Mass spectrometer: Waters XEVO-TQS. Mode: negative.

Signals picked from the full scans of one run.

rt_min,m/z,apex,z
6.56,326.423,1.3e8,-
6.56,326.487,1.3e8,-
6.56,326.743,1.3e8,-
6.56,326.679,1.3e8,-
6.56,326.807,1.3e8,-
6.56,326.615,1.3e8,-
6.56,326.551,1.3e8,-
6.56,327.064,1.3e8,-
6.56,324.566,1.3e8,-
6.56,327.000,1.2e8,-
6.56,327.640,7.7e7,-
6.56,455.053,4.7e7,-
6.56,454.989,4.3e7,-
6.56,454.861,4.0e7,-
6.56,454.925,3.9e7,-
6.56,327.768,3.9e7,-
6.56,455.181,3.8e7,-
6.56,455.245,3.8e7,-
6.56,455.373,3.7e7,-
6.56,455.117,3.7e7,-
6.56,455.309,3.5e7,-
6.59,422.656,3.2e7,-
6.76,340.638,1.3e8,-
6.76,338.589,1.3e8,-
6.76,340.766,1.0e8,-
6.76,340.830,8.5e7,-
6.76,340.894,7.6e7,-
6.76,341.406,7.2e7,-
6.76,341.022,7.2e7,-
6.76,341.150,7.1e7,-
6.76,341.086,6.9e7,-
6.76,341.278,6.8e7,-
6.76,341.342,6.4e7,-
6.76,340.958,6.4e7,-
6.76,341.214,6.2e7,-
6.76,341.470,5.2e7,-
6.76,341.534,5.2e7,-
6.76,338.525,4.6e7,-
6.80,339.229,1.3e8,-
6.80,340.126,1.3e8,-
6.80,340.061,1.3e8,-
6.80,339.997,1.3e8,-
6.80,339.933,1.3e8,-
6.80,339.869,1.3e8,-
6.80,339.805,1.3e8,-
6.80,339.677,1.3e8,-
6.80,339.549,1.3e8,-
6.80,339.485,1.3e8,-
6.80,339.421,1.3e8,-
6.80,339.357,1.3e8,-
6.80,339.293,1.3e8,-
6.80,339.613,1.3e8,-
6.80,340.189,1.3e8,-
6.80,340.254,1.3e8,-
6.80,340.382,1.3e8,-
6.80,340.318,1.3e8,-
6.80,339.741,1.3e8,-
6.80,339.165,1.3e8,-
6.80,339.101,1.3e8,-
6.80,339.037,1.3e8,-
6.80,338.973,1.3e8,-
6.80,338.909,1.3e8,-
6.80,338.845,1.3e8,-
6.80,338.781,1.3e8,-
6.80,338.717,1.3e8,-
6.80,338.653,1.3e8,-
6.80,340.446,1.3e8,-
6.80,340.510,1.3e8,-
6.80,340.574,1.3e8,-
6.80,340.702,1.2e8,-
6.80,341.598,3.9e7,-
6.93,452.172,1.2e8,-
6.93,452.044,1.2e8,-
6.93,452.300,1.2e8,-
6.93,452.428,1.1e8,-
6.93,452.364,1.1e8,-
6.93,452.108,1.1e8,-
6.93,451.916,1.1e8,-
6.93,452.236,1.0e8,-
6.93,451.852,9.5e7,-
6.93,451.788,8.0e7,-
6.97,539.948,1.3e8,-
6.97,540.652,1.3e8,-
6.97,540.588,1.3e8,-
6.97,540.524,1.3e8,-
6.97,540.460,1.3e8,-
6.97,540.396,1.3e8,-
6.97,540.012,1.3e8,-
6.97,540.332,1.3e8,-
6.97,540.204,1.3e8,-
6.97,540.140,1.3e8,-
6.97,540.076,1.3e8,-
6.97,540.268,1.3e8,-
6.97,540.780,1.3e8,-
6.97,539.884,1.3e8,-
6.97,540.716,1.3e8,-
6.97,539.820,1.3e8,-
6.97,540.908,1.3e8,-
6.97,540.844,1.3e8,-
6.97,540.972,1.0e8,-
